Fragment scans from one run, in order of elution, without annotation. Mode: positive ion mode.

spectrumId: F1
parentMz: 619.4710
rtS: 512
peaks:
540.0078; I=100
477.9897; I=40
558.0183; I=39
117.0961; I=34
475.9947; I=18
393.9763; I=17
115.0801; I=17
455.9890; I=16
413.9771; I=14
617.4235; I=14
87.0485; I=13
175.1398; I=13
331.2091; I=13
108.0921; I=12
319.2248; I=11
415.9774; I=11
133.0891; I=10
616.4061; I=10
389.2551; I=8
331.9593; I=8
329.9603; I=8
617.4793; I=8

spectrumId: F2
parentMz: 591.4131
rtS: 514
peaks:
447.2974; I=100
389.2536; I=97
505.3305; I=79
553.3193; I=76
99.0858; I=75
117.0952; I=73
175.1381; I=73
589.3904; I=53
157.1264; I=47
108.0901; I=47
87.0495; I=46
89.0649; I=46
589.4431; I=45
115.0823; I=42
157.1100; I=40
313.2043; I=39
133.0884; I=38
567.3336; I=38
393.2173; I=37
390.2597; I=36
437.2394; I=36
371.2507; I=36

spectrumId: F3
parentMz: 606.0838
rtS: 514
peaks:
117.0948; I=100
389.2593; I=71
175.1352; I=66
604.3951; I=61
603.4149; I=58
563.3804; I=53
99.0865; I=50
87.0481; I=46
447.3008; I=43
371.2426; I=39
505.3352; I=37
233.1789; I=37
520.3293; I=35
133.0903; I=33
331.2177; I=31
89.0632; I=31
437.2426; I=31
390.2583; I=25
553.3284; I=24

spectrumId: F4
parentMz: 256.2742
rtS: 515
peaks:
238.2574; I=100
84.0859; I=83
98.1019; I=54
83.0910; I=50
69.0736; I=35
70.0705; I=33

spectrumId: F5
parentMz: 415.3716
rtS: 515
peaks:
151.0794; I=100
191.1107; I=21
152.0824; I=12
177.0938; I=6
205.1269; I=4
192.1135; I=4

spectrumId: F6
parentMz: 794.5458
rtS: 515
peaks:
117.0953; I=100
175.1367; I=87
233.1776; I=63
108.0903; I=54
791.8524; I=50
791.5195; I=48
447.2940; I=42
99.0847; I=39
389.2513; I=38
792.1770; I=36
157.1259; I=31
87.0489; I=31
137.1117; I=29
313.2033; I=28
115.0806; I=27
157.1099; I=26
637.3772; I=25
103.0434; I=25
186.1248; I=25
792.5126; I=24
695.4277; I=21
753.4617; I=21

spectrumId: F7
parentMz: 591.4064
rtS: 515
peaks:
117.0955; I=100
175.1376; I=99
447.2945; I=92
589.6927; I=77
389.2518; I=64
437.2357; I=61
505.3435; I=49
589.3807; I=48
133.0895; I=46
157.1263; I=42
331.2151; I=37
87.0501; I=35
567.3394; I=34
440.2664; I=32
495.2760; I=31
313.2060; I=30
588.8779; I=30
411.2451; I=29
588.3782; I=29
556.8635; I=29
115.0800; I=27
380.2480; I=26

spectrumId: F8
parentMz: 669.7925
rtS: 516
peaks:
667.7335; I=100
117.0952; I=79
610.4142; I=61
668.0657; I=59
175.1371; I=46
99.0857; I=37
614.7487; I=37
610.0756; I=34
615.0873; I=32
115.0807; I=31
157.1214; I=30
371.2426; I=28
108.0880; I=25
186.1296; I=25
611.0865; I=24
233.1810; I=24
667.0768; I=23
89.0657; I=23
477.3096; I=23
451.2572; I=22
454.2845; I=22
177.1169; I=22

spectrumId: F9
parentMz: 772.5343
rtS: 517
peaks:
117.0954; I=100
175.1371; I=96
108.0901; I=62
157.1266; I=52
115.0806; I=42
233.1778; I=37
186.1253; I=34
361.1842; I=34
99.0837; I=32
447.2946; I=31
651.3901; I=30
215.1485; I=30
87.0485; I=29
137.1116; I=28
593.3568; I=28
709.4399; I=28
389.2551; I=27
103.0445; I=27
535.3078; I=27
291.2190; I=22
563.3772; I=21
505.3324; I=20

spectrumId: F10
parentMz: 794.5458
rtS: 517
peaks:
117.0947; I=100
175.1364; I=57
233.1766; I=37
791.8484; I=35
791.5091; I=34
447.2937; I=32
157.1261; I=31
115.0792; I=28
186.1280; I=26
103.0425; I=25
157.1101; I=24
389.2542; I=22
99.0854; I=21
695.4124; I=20
87.0478; I=20
405.2110; I=20
637.3781; I=18
753.4589; I=18
563.3766; I=17
621.4262; I=17
792.1835; I=16
521.2953; I=15

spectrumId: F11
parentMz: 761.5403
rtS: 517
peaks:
758.5013; I=100
759.0110; I=79
759.5145; I=63
709.4340; I=62
117.0944; I=55
759.8572; I=50
535.3071; I=45
757.9876; I=43
419.2263; I=41
651.3897; I=40
175.1361; I=39
593.3547; I=38
477.2711; I=37
157.1270; I=36
103.0433; I=34
447.2901; I=23
361.1825; I=23
115.0791; I=23
147.0684; I=22
99.0845; I=22
87.0487; I=21
652.3903; I=20

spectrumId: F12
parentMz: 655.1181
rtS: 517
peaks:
653.3959; I=100
653.0599; I=79
117.0954; I=59
175.1340; I=43
133.0885; I=43
595.7344; I=41
595.3938; I=36
89.0644; I=34
389.2526; I=33
447.2976; I=33
115.0800; I=28
177.1161; I=28
157.1241; I=27
596.4034; I=27
349.1854; I=26
87.0482; I=25
331.2063; I=23
596.0699; I=21
448.2912; I=21
619.4113; I=20
505.3299; I=19
653.3467; I=19

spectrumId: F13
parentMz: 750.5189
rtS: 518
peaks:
747.8205; I=100
747.4855; I=74
748.1541; I=67
748.4905; I=37
117.0950; I=30
175.1369; I=19
157.1256; I=17
87.0495; I=15
115.0797; I=13
748.8152; I=12
389.2547; I=11
233.1772; I=10
108.0909; I=9
137.1113; I=9
505.3375; I=9
375.2017; I=9
103.0428; I=9
491.2867; I=8
447.2963; I=8
665.4118; I=7
549.3292; I=7
331.2109; I=7

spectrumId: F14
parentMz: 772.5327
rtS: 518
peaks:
117.0951; I=100
175.1368; I=72
108.0900; I=63
233.1766; I=58
99.0852; I=49
157.1253; I=49
419.2258; I=47
389.2543; I=44
535.3172; I=44
115.0794; I=43
87.0494; I=40
767.4664; I=38
593.3578; I=34
477.2772; I=33
447.2945; I=32
709.4351; I=31
747.4907; I=31
186.1263; I=30
621.4191; I=28
747.8176; I=27
651.3948; I=26
255.1614; I=25

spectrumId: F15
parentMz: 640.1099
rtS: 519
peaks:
638.3862; I=100
117.0958; I=99
175.1350; I=64
331.2121; I=62
637.7214; I=62
87.0493; I=54
637.3977; I=53
389.2531; I=51
115.0808; I=51
638.0659; I=49
133.0887; I=45
177.1172; I=45
447.2880; I=42
108.0900; I=35
563.3823; I=35
363.2015; I=33
99.0878; I=32
505.3294; I=24
520.3110; I=24
137.1105; I=24
565.3613; I=24
525.2904; I=24

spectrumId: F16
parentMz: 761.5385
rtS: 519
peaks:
758.4965; I=100
759.5106; I=91
759.0047; I=82
757.9876; I=62
759.8622; I=61
175.1360; I=48
593.3531; I=48
117.0961; I=44
103.0426; I=43
651.3897; I=40
477.2712; I=39
99.0850; I=38
157.1290; I=32
419.2275; I=25
535.3107; I=24
710.4329; I=23
709.4385; I=23
703.1243; I=22
108.0903; I=21
115.0792; I=20
721.9761; I=19
594.3531; I=19

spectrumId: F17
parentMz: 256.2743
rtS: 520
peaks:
84.0857; I=100
238.2565; I=94
70.0698; I=42
83.0908; I=38
97.1049; I=29
98.1016; I=27
67.0578; I=20
69.0751; I=18
140.1470; I=17
85.1058; I=15
239.2545; I=12
182.1917; I=12

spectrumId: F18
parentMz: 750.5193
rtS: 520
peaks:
747.8223; I=100
747.4859; I=86
748.1531; I=78
748.4914; I=33
175.1364; I=24
117.0950; I=24
748.8240; I=20
505.3351; I=11
389.2554; I=9
447.2919; I=9
99.0838; I=8
87.0485; I=8
233.1776; I=8
115.0795; I=7
747.1296; I=7
723.4517; I=7
157.1280; I=7
665.4165; I=6
721.4921; I=6
688.4600; I=6
186.1308; I=6
563.3802; I=6

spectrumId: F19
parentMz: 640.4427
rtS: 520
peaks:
638.7163; I=100
638.3883; I=90
117.0951; I=86
133.0895; I=74
175.1382; I=67
99.0855; I=60
389.2564; I=60
447.2943; I=52
637.3976; I=50
157.1271; I=49
89.0647; I=48
637.7248; I=43
525.2925; I=40
233.1757; I=37
583.3256; I=37
115.0803; I=36
505.3412; I=35
131.0735; I=33
177.1169; I=31
585.3923; I=30
108.0907; I=29
313.2072; I=29

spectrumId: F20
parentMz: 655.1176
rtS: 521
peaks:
447.2926; I=100
505.3306; I=89
117.0956; I=85
653.3925; I=85
389.2531; I=76
175.1345; I=74
653.0690; I=71
115.0792; I=48
563.3805; I=48
87.0500; I=43
621.4138; I=37
157.1233; I=37
331.2115; I=36
569.3155; I=36
233.1797; I=36
641.3718; I=32
133.0906; I=30
313.2006; I=24
177.1164; I=23
99.0848; I=21
601.0544; I=21
595.3949; I=20

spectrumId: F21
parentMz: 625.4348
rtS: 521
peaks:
622.0293; I=100
623.0344; I=29
540.0060; I=12
477.9912; I=6
475.9986; I=4
558.0146; I=3

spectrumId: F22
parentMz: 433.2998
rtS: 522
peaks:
216.1406; I=100
375.2085; I=63
231.1514; I=47
188.1104; I=40
377.2255; I=34
203.1226; I=22
416.2578; I=21
151.0789; I=20
217.1405; I=18
376.2175; I=17
418.2658; I=13
417.2585; I=13
202.1264; I=12
187.1030; I=12
389.2264; I=11
349.1889; I=9
362.1999; I=9
333.1643; I=8
378.2332; I=8
232.1520; I=7
256.1745; I=7
388.2295; I=7

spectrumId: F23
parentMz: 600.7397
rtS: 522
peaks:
117.0959; I=100
447.2901; I=88
133.0893; I=80
89.0658; I=79
175.1339; I=78
389.2526; I=78
115.0804; I=68
313.1989; I=62
99.0846; I=61
87.0493; I=58
597.3893; I=55
505.3384; I=51
371.2341; I=44
233.1802; I=43
157.1218; I=41
581.3591; I=37
454.2733; I=37
503.3354; I=34
595.3245; I=34
419.2583; I=31
598.3931; I=31
331.2176; I=30

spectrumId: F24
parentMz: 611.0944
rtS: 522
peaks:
609.3391; I=100
117.0955; I=59
437.2336; I=51
447.2879; I=50
133.0905; I=47
389.2569; I=46
608.7122; I=43
99.0864; I=41
331.2143; I=39
175.1355; I=39
144.0828; I=35
608.3795; I=34
87.0492; I=31
157.1276; I=30
115.0805; I=28
505.3289; I=27
419.2658; I=26
371.2407; I=26
495.2802; I=25
608.0422; I=25
563.3678; I=25
233.1795; I=25

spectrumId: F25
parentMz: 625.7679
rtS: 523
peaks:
623.0339; I=100
622.0312; I=86
624.0364; I=30
540.0080; I=17
117.0954; I=16
389.2506; I=16
175.1364; I=13
133.0916; I=13
115.0803; I=13
541.0053; I=11
505.3353; I=11
447.2926; I=10
623.7177; I=9
570.7156; I=8
371.2438; I=8
87.0486; I=7
462.2827; I=7
623.3989; I=7
99.0853; I=6
481.2610; I=6
563.3737; I=6
571.0667; I=6

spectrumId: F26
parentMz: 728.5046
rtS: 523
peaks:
117.0955; I=100
175.1363; I=85
157.1260; I=73
108.0902; I=73
186.1268; I=46
99.0846; I=46
699.4818; I=44
389.2490; I=42
447.2950; I=42
704.1310; I=40
87.0492; I=38
703.4594; I=38
137.1114; I=37
115.0787; I=36
389.2155; I=32
703.7914; I=31
306.2824; I=30
505.3353; I=29
563.3365; I=26
699.9760; I=25
233.1788; I=25
621.4220; I=25

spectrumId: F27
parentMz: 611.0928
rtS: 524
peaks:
117.0945; I=100
609.3451; I=80
133.0900; I=52
389.2494; I=51
608.0518; I=45
144.0829; I=43
447.2933; I=41
115.0814; I=36
87.0492; I=35
99.0835; I=33
437.2357; I=32
175.1362; I=28
177.1142; I=27
157.1256; I=27
563.3783; I=27
608.3824; I=27
331.2099; I=26
505.3286; I=26
89.0660; I=26
313.1954; I=26
447.2578; I=24
553.3181; I=22

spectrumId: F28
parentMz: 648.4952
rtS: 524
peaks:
117.0953; I=100
115.0780; I=67
108.0908; I=66
175.1379; I=55
157.1262; I=52
645.4161; I=50
625.7512; I=44
133.0901; I=42
99.0840; I=38
625.4108; I=38
645.0754; I=35
87.0490; I=33
233.1764; I=29
424.1673; I=22
447.2943; I=22
645.7539; I=22
389.2531; I=20
79.0704; I=19
118.0948; I=18
646.4390; I=16
626.4067; I=15
630.4160; I=15

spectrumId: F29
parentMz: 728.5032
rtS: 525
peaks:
117.0952; I=100
175.1380; I=81
447.2917; I=55
115.0796; I=47
389.2503; I=44
108.0899; I=43
233.1783; I=42
157.1258; I=41
87.0490; I=40
99.0849; I=39
563.3721; I=36
505.3355; I=35
703.4527; I=27
186.1279; I=27
447.2610; I=27
313.2020; I=25
306.2785; I=25
137.1107; I=25
704.1271; I=24
505.2962; I=24
703.7841; I=24
389.2159; I=23

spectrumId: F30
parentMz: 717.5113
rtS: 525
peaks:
117.0954; I=100
621.3812; I=67
505.2999; I=56
447.2522; I=53
679.4298; I=48
117.0592; I=45
157.1272; I=44
175.1361; I=42
563.3416; I=41
115.0805; I=40
389.2156; I=37
99.0856; I=35
714.4820; I=29
89.0644; I=26
87.0496; I=25
448.2667; I=24
622.3850; I=23
389.2587; I=23
233.1758; I=22
175.0969; I=22
447.3019; I=21
313.1623; I=21

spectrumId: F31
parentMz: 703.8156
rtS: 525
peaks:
108.0897; I=100
702.0864; I=75
184.0773; I=71
117.0944; I=70
701.7556; I=68
133.0904; I=62
87.0501; I=61
115.0806; I=58
175.1383; I=52
157.1281; I=43
233.1809; I=41
644.0980; I=40
700.4636; I=39
144.0810; I=39
644.4283; I=38
99.0820; I=37
89.0652; I=37
649.4229; I=34
701.4565; I=34
649.1055; I=28
445.2762; I=28
319.1726; I=27

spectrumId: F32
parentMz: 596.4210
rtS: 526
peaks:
117.0945; I=100
175.1369; I=63
447.2939; I=50
389.2480; I=48
133.0888; I=46
99.0839; I=45
393.2087; I=42
567.3417; I=42
505.3350; I=38
331.2156; I=38
509.3036; I=36
594.3594; I=34
563.3776; I=33
115.0798; I=33
255.1629; I=33
89.0634; I=30
87.0490; I=29
177.1183; I=27
233.1818; I=26
108.0898; I=26
313.1959; I=23
429.2821; I=22

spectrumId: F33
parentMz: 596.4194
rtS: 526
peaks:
117.0944; I=100
505.3279; I=100
389.2472; I=89
175.1373; I=68
87.0500; I=62
89.0644; I=61
447.2932; I=57
313.1983; I=56
393.2087; I=56
115.0787; I=48
157.1250; I=44
509.2930; I=42
563.3671; I=42
331.2107; I=42
99.0841; I=39
133.0905; I=36
594.6884; I=32
233.1772; I=31
567.3465; I=29
255.1620; I=28
429.2908; I=28
503.3237; I=26

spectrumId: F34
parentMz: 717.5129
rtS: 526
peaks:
117.0952; I=100
175.1371; I=69
447.2589; I=67
505.2994; I=56
117.0596; I=49
389.2168; I=47
659.1227; I=45
563.3467; I=44
115.0795; I=41
621.3788; I=37
659.4351; I=36
622.3864; I=36
389.2547; I=35
108.0897; I=33
157.1223; I=32
233.1755; I=32
679.4207; I=32
714.4771; I=31
99.0844; I=27
186.1280; I=27
133.0915; I=25
564.3461; I=23

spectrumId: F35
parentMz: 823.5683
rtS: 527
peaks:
175.1368; I=100
117.0955; I=93
157.1239; I=80
108.0916; I=58
99.0849; I=56
447.2944; I=46
753.4628; I=42
115.0782; I=41
579.3326; I=41
233.1774; I=38
695.4249; I=37
563.3792; I=33
186.1296; I=32
811.5177; I=32
389.2561; I=31
87.0472; I=30
820.2010; I=27
215.1537; I=27
103.0426; I=26
621.4181; I=26
822.0135; I=25
820.5346; I=25

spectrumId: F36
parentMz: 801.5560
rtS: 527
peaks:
117.0955; I=100
108.0900; I=62
175.1371; I=52
157.1277; I=50
233.1772; I=48
115.0787; I=44
447.2941; I=40
593.3484; I=35
87.0498; I=33
709.4448; I=32
99.0837; I=31
419.2262; I=28
505.3402; I=28
651.3886; I=28
103.0432; I=27
758.0212; I=26
389.2516; I=26
679.4651; I=21
176.1391; I=21
767.4779; I=21
535.3108; I=20
81.0354; I=19

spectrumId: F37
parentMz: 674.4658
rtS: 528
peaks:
670.9621; I=100
671.4642; I=69
672.4187; I=23
672.7372; I=18
117.0951; I=17
177.1153; I=17
671.9600; I=17
615.0827; I=15
89.0651; I=15
614.7515; I=14
115.0779; I=13
144.0820; I=13
157.1263; I=13
87.0483; I=12
133.0910; I=12
671.7582; I=11
103.0431; I=10
672.0919; I=10
233.1759; I=10
579.3717; I=9
99.0851; I=9
447.2885; I=9

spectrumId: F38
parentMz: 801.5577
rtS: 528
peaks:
175.1366; I=100
117.0957; I=94
108.0910; I=56
157.1278; I=47
115.0813; I=47
651.3893; I=41
447.2946; I=39
233.1756; I=38
593.3544; I=35
137.1114; I=34
99.0855; I=32
103.0433; I=30
389.2555; I=30
767.4811; I=26
709.4271; I=24
157.1074; I=24
781.8427; I=24
361.1820; I=23
782.1790; I=22
505.3414; I=22
87.0489; I=21
477.2662; I=20

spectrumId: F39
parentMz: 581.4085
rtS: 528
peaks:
389.2522; I=100
175.1368; I=84
117.0948; I=79
465.2679; I=70
447.2979; I=57
133.0925; I=52
99.0851; I=47
349.1898; I=47
87.0508; I=45
157.1275; I=45
115.0797; I=44
331.2123; I=44
523.3120; I=42
561.3666; I=33
351.2298; I=31
363.1995; I=31
563.3706; I=30
299.1440; I=29
407.2323; I=29
505.3434; I=28
89.0645; I=26
506.3366; I=26

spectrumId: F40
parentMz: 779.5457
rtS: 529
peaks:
175.1373; I=100
117.0957; I=92
108.0910; I=89
87.0492; I=74
233.1777; I=57
99.0855; I=48
157.1263; I=42
115.0801; I=35
137.1117; I=33
776.5001; I=33
665.4236; I=29
505.3390; I=27
607.3759; I=25
491.2866; I=23
776.8213; I=23
777.5491; I=23
563.3806; I=22
447.2897; I=21
433.2467; I=21
679.4594; I=21
166.1342; I=20
186.1288; I=20

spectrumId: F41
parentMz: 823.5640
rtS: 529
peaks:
767.1730; I=100
766.8311; I=86
117.0960; I=80
447.2970; I=73
175.1367; I=63
233.1799; I=63
99.0852; I=49
115.0797; I=45
820.5284; I=38
505.3379; I=37
767.4944; I=35
820.8492; I=34
435.2565; I=34
767.8431; I=33
822.0214; I=32
291.2176; I=31
186.1260; I=28
389.2539; I=28
821.5169; I=26
579.3434; I=26
157.1118; I=25
108.0904; I=24

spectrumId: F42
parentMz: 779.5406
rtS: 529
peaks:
117.0949; I=100
175.1366; I=88
157.1251; I=56
108.0899; I=44
233.1786; I=42
103.0436; I=37
99.0861; I=36
87.0486; I=34
505.3434; I=31
115.0799; I=28
186.1268; I=28
447.2938; I=27
433.2404; I=27
166.1334; I=24
491.2879; I=23
723.4545; I=22
621.4218; I=21
137.1114; I=21
389.2592; I=20
777.5768; I=19
776.4946; I=19
215.1495; I=19

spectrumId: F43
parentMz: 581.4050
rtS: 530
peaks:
299.1418; I=100
117.0954; I=53
175.1377; I=31
389.2583; I=22
447.2884; I=21
505.3391; I=20
407.2298; I=16
465.2713; I=15
89.0645; I=13
233.1785; I=13
108.0906; I=13
313.1967; I=12
305.1618; I=12
523.3104; I=11
133.0896; I=11
349.1824; I=11
157.1260; I=10
445.2834; I=10
371.2449; I=10
564.3790; I=10
454.2853; I=9
107.0891; I=9

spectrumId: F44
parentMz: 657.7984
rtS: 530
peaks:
117.0946; I=100
447.2934; I=99
89.0651; I=89
175.1368; I=88
655.0941; I=79
655.4308; I=75
133.0892; I=74
654.4193; I=72
87.0500; I=63
99.0843; I=63
563.3763; I=63
115.0807; I=58
157.1279; I=51
177.1152; I=51
654.7562; I=44
655.7571; I=44
437.2449; I=43
505.3306; I=42
429.2826; I=41
410.2571; I=40
404.2286; I=38
542.3355; I=35

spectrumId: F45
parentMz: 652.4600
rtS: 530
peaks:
649.7529; I=100
649.4197; I=91
650.0871; I=67
650.4183; I=34
117.0950; I=15
650.6663; I=12
175.1366; I=10
133.0898; I=9
650.7581; I=8
87.0492; I=7
99.0845; I=6
177.1143; I=6
157.1259; I=6
650.9282; I=6
144.0795; I=6
89.0643; I=5
505.3337; I=5
590.3956; I=5
590.7399; I=5
419.2677; I=4
361.2224; I=4
477.3033; I=4

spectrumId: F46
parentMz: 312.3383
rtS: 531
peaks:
88.0803; I=100
121.0326; I=28
254.1441; I=11

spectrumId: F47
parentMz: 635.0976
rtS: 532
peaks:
117.0947; I=100
175.1371; I=94
133.0904; I=77
87.0489; I=57
115.0796; I=50
157.1260; I=47
505.3277; I=39
447.2927; I=39
81.0358; I=38
313.2004; I=37
99.0838; I=36
633.4178; I=35
233.1765; I=35
89.0643; I=34
108.0919; I=33
389.2511; I=30
390.2589; I=28
144.0804; I=25
331.2085; I=25
563.3754; I=23
166.1321; I=22
166.0925; I=21

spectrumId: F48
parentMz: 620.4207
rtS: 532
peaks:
540.0065; I=100
117.0955; I=43
558.0190; I=37
477.9899; I=35
393.9706; I=21
133.0895; I=18
175.1359; I=18
447.2985; I=18
87.0494; I=16
415.9760; I=14
455.9911; I=13
476.0000; I=13
103.0436; I=12
363.1625; I=12
151.0871; I=11
389.2565; I=11
331.2112; I=10
505.3381; I=10
313.2020; I=10
478.9938; I=10
233.1765; I=9
617.4632; I=9

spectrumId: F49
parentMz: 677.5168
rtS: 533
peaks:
674.4442; I=100
674.7781; I=60
674.1086; I=56
675.1120; I=25
117.0953; I=16
175.1368; I=14
675.4419; I=12
108.0896; I=11
115.0800; I=11
157.1255; I=9
87.0478; I=8
99.0851; I=8
233.1773; I=6
137.1118; I=5
675.7764; I=4
133.0897; I=4
177.1156; I=3
101.1017; I=3
79.0703; I=3
132.1091; I=3
659.7664; I=3

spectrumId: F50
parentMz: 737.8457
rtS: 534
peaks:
735.4878; I=100
117.0956; I=81
735.9919; I=77
409.2701; I=56
175.1389; I=54
157.1264; I=53
99.0836; I=45
389.2512; I=42
447.2925; I=40
438.2915; I=39
467.3098; I=37
108.0899; I=35
525.3528; I=33
380.2452; I=31
233.1773; I=30
496.3347; I=28
554.3770; I=27
438.7899; I=25
525.8595; I=23
115.0784; I=21
496.8289; I=21
505.3300; I=21

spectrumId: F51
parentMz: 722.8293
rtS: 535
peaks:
117.0944; I=100
175.1359; I=73
720.4789; I=54
115.0789; I=46
133.0898; I=34
233.1779; I=34
177.1181; I=30
108.0906; I=25
99.0853; I=24
89.0637; I=23
87.0495; I=21
437.2412; I=21
668.1155; I=21
151.0882; I=21
144.0808; I=19
433.2581; I=18
697.4341; I=18
403.2523; I=17
668.7700; I=17
720.8017; I=17
663.7686; I=17
393.2073; I=16

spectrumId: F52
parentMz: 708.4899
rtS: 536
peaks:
706.4679; I=100
706.9698; I=87
117.0949; I=27
670.4592; I=27
157.1265; I=19
177.1152; I=19
99.0858; I=16
705.4579; I=16
133.0902; I=16
175.1360; I=14
115.0816; I=14
706.7562; I=14
670.9680; I=12
653.4296; I=11
447.2924; I=11
649.1039; I=10
671.4630; I=10
705.7770; I=10
648.7632; I=9
363.2047; I=9
623.4012; I=9
144.0796; I=9

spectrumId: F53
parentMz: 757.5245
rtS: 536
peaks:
117.0947; I=100
175.1360; I=59
233.1786; I=47
157.1275; I=46
447.2939; I=44
389.2523; I=37
709.4704; I=33
389.2233; I=30
563.3772; I=29
729.0007; I=29
737.4760; I=28
157.1050; I=27
505.3293; I=26
215.1479; I=26
186.1280; I=26
115.0807; I=26
728.5054; I=25
99.0848; I=23
419.2633; I=21
621.4227; I=21
331.2099; I=21
754.4718; I=21

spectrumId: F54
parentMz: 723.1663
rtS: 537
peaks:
721.4879; I=100
117.0947; I=61
115.0794; I=33
663.7819; I=30
175.1373; I=28
108.0891; I=25
87.0489; I=25
663.4438; I=24
720.9850; I=23
133.0894; I=21
721.4327; I=19
99.0851; I=19
233.1780; I=18
157.1269; I=15
89.0639; I=15
720.4648; I=15
97.0709; I=13
177.1147; I=12
418.2555; I=12
721.0786; I=10
653.4055; I=10
449.2734; I=10

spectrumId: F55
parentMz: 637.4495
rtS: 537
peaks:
635.1500; I=100
634.1511; I=56
635.0801; I=15
634.7421; I=14
447.2979; I=12
635.4147; I=12
117.0953; I=11
389.2529; I=9
133.0900; I=9
462.2837; I=8
175.1355; I=8
505.3327; I=7
87.0498; I=7
375.2249; I=6
115.0795; I=6
621.4148; I=5
615.7397; I=5
563.3796; I=5
634.0756; I=4
437.2379; I=4
157.1276; I=4
313.2047; I=4

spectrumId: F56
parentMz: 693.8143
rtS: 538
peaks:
133.0897; I=100
99.0855; I=89
117.0954; I=81
389.2516; I=68
87.0492; I=66
175.1371; I=54
233.1777; I=54
634.0941; I=51
691.4529; I=48
634.4265; I=47
691.1038; I=46
447.2968; I=44
89.0656; I=42
108.0905; I=40
157.1256; I=38
690.7672; I=38
393.2127; I=37
505.3354; I=35
563.3719; I=33
177.1153; I=33
197.1166; I=31
637.4113; I=31

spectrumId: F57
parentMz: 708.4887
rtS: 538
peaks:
706.4758; I=100
706.9711; I=91
133.0898; I=38
117.0960; I=36
157.1270; I=34
144.0814; I=32
648.7631; I=31
649.1052; I=30
175.1356; I=28
87.0486; I=27
670.4535; I=25
706.7712; I=25
649.4411; I=25
177.1178; I=23
705.4604; I=22
653.7783; I=22
89.0656; I=21
99.0869; I=21
233.1766; I=19
115.0803; I=18
349.1864; I=17
389.2376; I=16

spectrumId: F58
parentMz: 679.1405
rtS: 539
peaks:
117.0951; I=100
175.1373; I=75
676.4308; I=75
133.0900; I=65
157.1281; I=55
676.1868; I=47
87.0491; I=45
677.4500; I=45
108.0902; I=42
177.1151; I=42
677.0922; I=42
233.1758; I=38
89.0635; I=35
447.2893; I=33
537.3317; I=30
81.0369; I=28
549.3430; I=26
676.6810; I=26
381.2413; I=25
305.1602; I=25
115.0815; I=24
625.3743; I=24

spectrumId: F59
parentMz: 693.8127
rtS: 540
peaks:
117.0947; I=100
157.1241; I=60
133.0899; I=54
175.1377; I=54
87.0483; I=48
99.0852; I=44
691.4412; I=32
389.2545; I=31
691.0973; I=31
505.3394; I=31
177.1146; I=29
115.0803; I=29
108.0899; I=27
634.0875; I=27
447.2913; I=26
639.4092; I=26
690.7655; I=25
89.0644; I=24
144.0800; I=24
477.3053; I=22
563.3765; I=21
681.4349; I=20

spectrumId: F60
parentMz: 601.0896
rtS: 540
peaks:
117.0955; I=100
389.2522; I=80
447.2911; I=61
133.0896; I=60
175.1361; I=59
157.1269; I=58
349.1845; I=57
523.3098; I=56
313.1985; I=43
115.0816; I=42
454.2841; I=42
505.3368; I=40
598.9006; I=38
597.9171; I=37
407.2285; I=37
581.3491; I=37
563.3795; I=34
137.1126; I=33
598.3952; I=31
233.1784; I=29
87.0483; I=28
512.3297; I=25

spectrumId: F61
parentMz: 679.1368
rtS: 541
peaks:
117.0952; I=100
676.4344; I=72
175.1364; I=64
133.0896; I=63
389.2524; I=51
115.0800; I=49
99.0856; I=47
676.1867; I=45
677.4420; I=35
677.4099; I=35
157.1267; I=34
447.2870; I=32
675.9302; I=31
233.1786; I=31
505.3353; I=28
403.2447; I=27
563.3649; I=27
653.4034; I=25
639.3892; I=25
89.0643; I=24
87.0482; I=24
676.7584; I=22

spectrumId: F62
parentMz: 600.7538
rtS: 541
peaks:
505.3360; I=100
389.2520; I=79
447.3016; I=75
175.1381; I=75
117.0954; I=70
331.2106; I=68
597.9105; I=60
115.0779; I=58
157.1251; I=57
233.1754; I=57
133.0907; I=56
177.1154; I=53
99.0852; I=51
563.3806; I=47
157.1064; I=47
581.3442; I=45
541.3557; I=43
598.3890; I=40
523.3067; I=39
465.2765; I=36
479.2868; I=33
598.8924; I=33

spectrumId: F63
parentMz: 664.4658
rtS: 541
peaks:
117.0947; I=100
133.0914; I=91
99.0852; I=74
661.4146; I=64
447.2930; I=61
175.1366; I=59
661.7509; I=50
87.0487; I=49
115.0797; I=48
157.1270; I=41
177.1153; I=39
233.1775; I=35
449.2758; I=34
556.8293; I=32
389.2510; I=32
407.2264; I=30
581.3610; I=27
609.3929; I=27
363.1992; I=27
662.4052; I=26
662.7322; I=26
593.3857; I=26

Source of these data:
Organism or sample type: Mus musculus
Acquired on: impact
This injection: time: day 24 post-infection; material: feces; latitude and longitude as deposited: 32.84 N, 117.26 W; method: LC-MS C18 positive ESI, maXis Impact; health: Chagas disease (infected); treatment: Trypanosoma cruzi infection (CL+Luc); infection phase: post; extract: 50% methanol
